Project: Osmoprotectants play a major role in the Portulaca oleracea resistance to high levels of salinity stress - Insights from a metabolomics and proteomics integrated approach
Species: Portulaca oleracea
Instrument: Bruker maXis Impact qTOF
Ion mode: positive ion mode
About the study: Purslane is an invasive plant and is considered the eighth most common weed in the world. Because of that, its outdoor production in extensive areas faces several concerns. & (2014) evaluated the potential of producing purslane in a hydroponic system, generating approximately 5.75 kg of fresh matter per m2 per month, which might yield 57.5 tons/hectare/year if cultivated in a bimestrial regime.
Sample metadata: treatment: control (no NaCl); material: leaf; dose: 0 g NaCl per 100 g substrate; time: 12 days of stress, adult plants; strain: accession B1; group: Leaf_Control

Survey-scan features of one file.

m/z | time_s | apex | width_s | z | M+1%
327.078 | 19 | 8.4e2 | 2 | - | -
353.267 | 19 | 1.1e3 | 51 | - | -
372.885 | 19 | 9.2e2 | 3 | - | -
371.228 | 19 | 9.2e2 | 12 | - | -
642.800 | 19 | 9.0e2 | 9 | - | -
406.330 | 20 | 8.6e2 | 4 | - | -
720.189 | 20 | 8.4e2 | 6 | 3 | 79
356.909 | 21 | 1.7e3 | 45 | - | -
1012.722 | 22 | 8.6e2 | 4 | - | -
339.345 | 22 | 1.3e3 | 36 | - | -
739.537 | 22 | 8.8e2 | 16 | - | -
780.556 | 22 | 8.6e2 | 8 | 2 | 77
983.704 | 22 | 8.3e2 | 6 | - | -
926.165 | 22 | 7.9e2 | 9 | - | -
522.597 | 23 | 8.5e2 | 4 | - | -
294.206 | 23 | 8.2e2 | 6 | - | -
486.306 | 23 | 8.0e2 | 6 | - | -
726.566 | 24 | 9.2e2 | 10 | - | -
315.254 | 26 | 8.9e2 | 7 | - | -
321.315 | 26 | 8.2e2 | 5 | - | -
457.262 | 27 | 1.7e3 | 24 | - | -
720.189 | 27 | 9.0e2 | 8 | - | -
809.577 | 27 | 8.3e2 | 6 | - | -
838.599 | 27 | 7.9e2 | 7 | - | -
440.872 | 28 | 1.0e3 | 5 | - | -
362.867 | 28 | 9.1e2 | 16 | - | -
925.663 | 28 | 7.9e2 | 13 | - | -
304.896 | 28 | 1.5e3 | 42 | - | -
359.318 | 28 | 8.2e2 | 5 | - | -
468.389 | 29 | 8.9e2 | 9 | - | -
526.431 | 29 | 9.5e2 | 7 | - | -
700.843 | 30 | 9.9e2 | 18 | - | -
397.271 | 30 | 8.9e2 | 14 | - | -
297.878 | 30 | 8.1e2 | 5 | - | -
299.161 | 30 | 1.1e3 | 6 | - | -
780.556 | 30 | 9.3e2 | 6 | - | -
299.258 | 31 | 9.6e2 | 5 | - | -
372.885 | 32 | 9.2e2 | 16 | - | -
300.896 | 33 | 8.2e2 | 6 | - | -
896.643 | 34 | 9.1e2 | 16 | - | -
720.525 | 34 | 8.3e2 | 5 | - | -
492.837 | 34 | 8.0e2 | 6 | - | -
471.796 | 34 | 1.7e3 | 2 | - | -
489.806 | 34 | 1.2e3 | 5 | - | -
325.201 | 34 | 1.2e3 | 14 | - | -
468.390 | 35 | 8.5e2 | 10 | - | -
983.703 | 35 | 8.4e2 | 12 | - | -
780.558 | 36 | 8.6e2 | 2 | - | -
362.867 | 36 | 9.2e2 | 3 | - | -
984.205 | 37 | 8.4e2 | 8 | - | -
306.894 | 38 | 7.9e2 | 6 | - | -
492.883 | 38 | 9.8e2 | 10 | - | -
809.578 | 38 | 8.3e2 | 7 | - | -
378.901 | 39 | 1.2e3 | 8 | - | -
719.858 | 39 | 9.2e2 | 8 | 3 | 83
300.202 | 39 | 7.9e2 | 4 | - | -
526.431 | 39 | 8.6e2 | 9 | - | -
725.563 | 40 | 1.4e3 | 32 | - | -
430.913 | 40 | 9.1e2 | 26 | - | -
362.867 | 40 | 8.5e2 | 4 | - | -
722.515 | 40 | 8.0e2 | 3 | 2 | 85
604.837 | 40 | 7.9e2 | 12 | - | -
359.316 | 41 | 8.2e2 | 10 | - | -
810.081 | 42 | 1.0e3 | 10 | - | -
758.885 | 42 | 8.6e2 | 4 | - | -
955.183 | 43 | 8.0e2 | 3 | - | -
1071.265 | 43 | 9.3e2 | 4 | - | -
345.141 | 44 | 8.5e2 | 4 | - | -
297.879 | 44 | 1.1e3 | 10 | - | -
955.690 | 44 | 7.9e2 | 5 | - | -
324.153 | 45 | 8.7e2 | 4 | - | -
331.923 | 45 | 8.1e2 | 9 | - | -
471.796 | 45 | 1.4e3 | 6 | - | -
726.568 | 45 | 8.9e2 | 17 | - | -
424.896 | 46 | 1.3e3 | 36 | - | -
681.163 | 46 | 8.0e2 | 6 | - | -
438.379 | 46 | 9.2e2 | 18 | - | -
372.320 | 47 | 1.2e3 | 17 | - | -
867.619 | 47 | 8.5e2 | 9 | - | -
300.897 | 48 | 9.9e2 | 4 | - | -
720.191 | 50 | 1.0e3 | 4 | - | -
751.537 | 50 | 8.3e2 | 9 | - | -
397.272 | 52 | 9.3e2 | 6 | - | -
483.345 | 52 | 7.9e2 | 5 | - | -
1007.069 | 53 | 1.1e3 | 5 | - | -
1003.317 | 53 | 8.8e2 | 7 | 2 | 86
659.231 | 53 | 1.1e3 | 3 | - | -
492.839 | 53 | 1.1e3 | 12 | - | -
481.854 | 53 | 1.1e3 | 6 | - | -
473.828 | 53 | 1.1e3 | 10 | - | -
713.331 | 54 | 1.7e3 | 3 | 1 | 44
641.219 | 54 | 1.5e3 | 3 | - | -
483.147 | 54 | 1.4e3 | 2 | - | -
307.099 | 54 | 1.4e3 | 2 | - | -
769.265 | 54 | 1.4e3 | 2 | - | -
406.329 | 54 | 9.7e2 | 8 | - | -
708.378 | 54 | 8.7e2 | 3 | - | -
515.153 | 54 | 8.6e2 | 3 | - | -
302.145 | 54 | 8.0e2 | 3 | - | -
647.232 | 54 | 1.5e3 | 2 | - | -
605.222 | 54 | 1.5e3 | 2 | - | -
397.063 | 54 | 1.4e3 | 2 | - | -
369.119 | 54 | 1.4e3 | 4 | - | -
495.870 | 54 | 1.0e3 | 3 | - | -
722.395 | 54 | 9.0e2 | 3 | - | -
330.175 | 54 | 8.1e2 | 3 | - | -
445.148 | 55 | 1.7e3 | 3 | - | -
545.198 | 55 | 1.6e3 | 4 | - | -
321.116 | 55 | 1.6e3 | 4 | - | -
341.065 | 55 | 1.5e3 | 5 | - | -
353.083 | 55 | 1.4e3 | 2 | - | -
453.859 | 55 | 1.1e3 | 5 | - | -
377.065 | 55 | 1.0e3 | 3 | - | -
417.151 | 55 | 1.0e3 | 3 | - | -
360.150 | 55 | 9.4e2 | 2 | - | -
349.087 | 55 | 8.1e2 | 3 | - | -
350.910 | 55 | 8.0e2 | 3 | - | -
447.161 | 55 | 1.8e3 | 3 | - | -
695.324 | 55 | 1.7e3 | 3 | 1 | 48
369.151 | 55 | 1.2e3 | 3 | - | -
319.102 | 55 | 9.8e2 | 2 | - | -
442.126 | 55 | 9.6e2 | 2 | - | -
725.305 | 55 | 9.4e2 | 3 | - | -
461.362 | 55 | 8.8e2 | 14 | - | -
561.174 | 55 | 8.6e2 | 3 | - | -
308.899 | 55 | 8.4e2 | 2 | - | -
441.154 | 56 | 1.6e3 | 5 | - | -
479.132 | 56 | 1.5e3 | 3 | - | -
371.075 | 56 | 1.4e3 | 3 | - | -
291.105 | 56 | 1.4e3 | 3 | - | -
323.076 | 56 | 1.3e3 | 3 | - | -
406.206 | 56 | 1.3e3 | 3 | - | -
439.159 | 56 | 1.1e3 | 5 | - | -
461.122 | 56 | 1.1e3 | 2 | - | -
693.277 | 56 | 1.1e3 | 2 | - | -
423.111 | 56 | 1.5e3 | 2 | - | -
435.074 | 56 | 1.4e3 | 3 | - | -
545.327 | 56 | 1.3e3 | 3 | - | -
359.170 | 56 | 1.1e3 | 3 | - | -
526.217 | 56 | 9.8e2 | 2 | - | -
315.106 | 56 | 9.7e2 | 2 | - | -
810.078 | 56 | 9.0e2 | 4 | - | -
859.749 | 56 | 8.6e2 | 3 | - | -
692.386 | 56 | 8.5e2 | 4 | - | -
493.838 | 56 | 7.8e2 | 4 | - | -
320.186 | 57 | 1.3e3 | 4 | - | -
1152.320 | 57 | 1.2e3 | 3 | - | -
383.167 | 57 | 1.2e3 | 4 | - | -
858.745 | 57 | 9.5e2 | 5 | - | -
1003.065 | 57 | 9.5e2 | 8 | - | -
405.161 | 57 | 9.4e2 | 3 | - | -
432.280 | 57 | 8.4e2 | 8 | - | -
329.168 | 57 | 1.8e3 | 4 | - | -
343.128 | 57 | 1.8e3 | 3 | - | -
387.200 | 57 | 1.5e3 | 4 | - | -
326.161 | 57 | 1.4e3 | 4 | - | -
457.220 | 57 | 1.3e3 | 3 | - | -
373.143 | 57 | 1.2e3 | 4 | - | -
365.158 | 57 | 1.1e3 | 3 | - | -
431.241 | 57 | 1.1e3 | 57 | - | -
395.204 | 57 | 1.0e3 | 3 | - | -
389.133 | 57 | 1.0e3 | 4 | - | -
399.093 | 57 | 9.0e2 | 3 | - | -
371.227 | 57 | 9.0e2 | 17 | - | -
338.196 | 57 | 7.9e2 | 3 | - | -
324.217 | 58 | 1.8e3 | 5 | - | -
529.334 | 58 | 1.5e3 | 3 | - | -
531.350 | 58 | 1.4e3 | 4 | 1 | 44
471.220 | 58 | 1.1e3 | 5 | - | -
293.099 | 58 | 1.1e3 | 2 | - | -
404.228 | 58 | 9.0e2 | 3 | - | -
372.320 | 58 | 8.6e2 | 10 | - | -
363.156 | 58 | 8.2e2 | 3 | - | -
357.144 | 58 | 1.5e3 | 6 | - | -
384.175 | 58 | 9.5e2 | 3 | - | -
331.174 | 59 | 1.2e3 | 5 | - | -
779.420 | 59 | 8.3e2 | 2 | - | -
339.346 | 60 | 1.3e3 | 16 | - | -
700.843 | 60 | 9.2e2 | 11 | - | -
838.597 | 60 | 8.6e2 | 3 | - | -
309.169 | 61 | 9.0e2 | 3 | - | -
906.555 | 61 | 1.3e3 | 4 | - | -
359.316 | 61 | 9.2e2 | 9 | - | -
293.284 | 61 | 8.0e2 | 6 | - | -
311.185 | 62 | 1.1e3 | 3 | - | -
809.577 | 62 | 9.5e2 | 6 | - | -
304.901 | 62 | 9.5e2 | 6 | - | -
780.558 | 63 | 8.2e2 | 25 | - | -
343.132 | 63 | 1.1e3 | 3 | - | -
372.888 | 64 | 8.2e2 | 7 | - | -
489.806 | 64 | 1.3e3 | 4 | - | -
471.796 | 64 | 1.0e3 | 8 | - | -
306.895 | 64 | 9.5e2 | 14 | - | -
316.285 | 65 | 1.7e3 | 3 | - | -
297.878 | 65 | 9.8e2 | 34 | - | -
333.205 | 65 | 9.0e2 | 2 | - | -
357.148 | 65 | 1.8e3 | 4 | - | -
335.166 | 65 | 1.5e3 | 4 | - | -
925.474 | 65 | 1.1e3 | 5 | - | -
310.201 | 65 | 1.1e3 | 7 | - | -
